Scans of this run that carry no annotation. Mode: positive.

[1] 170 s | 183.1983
Mass | intensity
97.9664 | 225
101.0008 | 79
134.0326 | 81
140.0464 | 105
141.9577 | 124
145.9949 | 126
156.0531 | 87
156.1375 | 999
157.1379 | 97
159.1104 | 90
159.9693 | 133
162.9816 | 101
163.1128 | 85
181.1241 | 76

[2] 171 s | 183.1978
Mass | intensity
97.9672 | 67
113.9635 | 67
119.0825 | 69
136.0673 | 86
139.1193 | 62
141.9635 | 141
144.9940 | 63
145.1085 | 84
150.0691 | 66
154.0725 | 69
154.1178 | 64
156.1383 | 999
157.1428 | 120
159.9714 | 87

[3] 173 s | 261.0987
Mass | intensity
156.1381 | 639
183.1509 | 859
186.0412 | 355
191.0408 | 344
205.1342 | 424
213.0544 | 537
214.0555 | 489
231.9945 | 333
237.9941 | 483
239.9971 | 580
241.9950 | 317
243.0857 | 355
253.0097 | 999
254.0115 | 532

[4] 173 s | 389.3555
Mass | intensity
149.0263 | 74
149.0471 | 71
167.0372 | 83
178.1196 | 88
205.1310 | 999
206.1327 | 241
222.8789 | 79
230.8806 | 72
296.7986 | 77
311.2612 | 88
320.0954 | 74
329.0677 | 69
332.0848 | 71
353.0402 | 72

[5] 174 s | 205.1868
Mass | intensity
98.0767 | 46
116.9766 | 55
122.9739 | 64
130.9704 | 67
140.0558 | 51
145.9444 | 60
151.0751 | 72
151.9593 | 74
162.0933 | 56
162.9753 | 104
176.1010 | 50
178.1199 | 999
179.1246 | 127
196.1322 | 52

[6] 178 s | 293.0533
Mass | intensity
160.1336 | 999
233.1564 | 588
237.9998 | 806
245.0088 | 666
246.0064 | 906
247.0026 | 883
266.0314 | 596
269.0326 | 968
273.2160 | 620
277.9459 | 682
284.9614 | 875
285.9637 | 759
290.1560 | 604
290.8953 | 821

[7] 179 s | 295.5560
Mass | intensity
160.1318 | 112
205.0409 | 117
219.0976 | 112
222.0514 | 93
231.9818 | 147
239.9879 | 81
252.0107 | 85
269.0285 | 134
276.9592 | 119
283.0310 | 81
285.9603 | 139
291.8846 | 94
292.9774 | 757
293.9752 | 999

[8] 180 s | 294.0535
Mass | intensity
160.1321 | 234
167.1101 | 262
208.9741 | 265
213.0574 | 182
225.9883 | 250
232.0041 | 210
239.9950 | 271
243.9059 | 188
244.0986 | 185
271.9450 | 188
274.2065 | 271
283.0352 | 200
285.9619 | 268
291.9775 | 999

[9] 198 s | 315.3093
Mass | intensity
105.0337 | 463
109.0977 | 342
137.0558 | 282
166.0848 | 409
179.1055 | 322
179.9667 | 376
183.1032 | 376
201.0841 | 355
202.0276 | 369
253.1462 | 490
277.0518 | 422
285.9078 | 315
286.1265 | 376
313.2111 | 999

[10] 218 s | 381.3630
Mass | intensity
105.0686 | 484
169.0936 | 526
183.1385 | 610
184.0714 | 536
196.9219 | 494
215.9274 | 736
299.2139 | 494
313.2030 | 484
317.2514 | 494
317.9109 | 579
341.1317 | 494
365.2696 | 536
379.2020 | 694
379.2436 | 999

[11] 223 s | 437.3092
Mass | intensity
156.1433 | 890
184.1229 | 999
206.9304 | 640
219.0586 | 765
239.1648 | 984
240.1600 | 687
284.0042 | 812
292.9323 | 703
301.1452 | 734
341.0550 | 656
354.0633 | 609
395.2093 | 765
434.2229 | 796
435.2805 | 656

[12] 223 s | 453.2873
Mass | intensity
173.0993 | 62
221.0096 | 70
231.0934 | 58
235.1674 | 62
239.1610 | 999
240.1606 | 259
241.1673 | 65
249.1739 | 57
255.1263 | 54
262.9140 | 75
282.1830 | 49
415.6561 | 58
427.8737 | 67
451.2984 | 98

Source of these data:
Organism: Cyanobacteria
Acquired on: maXis
Study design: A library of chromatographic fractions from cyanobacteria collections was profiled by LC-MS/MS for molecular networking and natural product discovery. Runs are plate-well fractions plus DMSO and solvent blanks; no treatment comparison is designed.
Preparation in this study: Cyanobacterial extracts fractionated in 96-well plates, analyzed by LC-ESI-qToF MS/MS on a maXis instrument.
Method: LC-ESI-qToF MS/MS, maXis
Dataset: Cyanobacteria
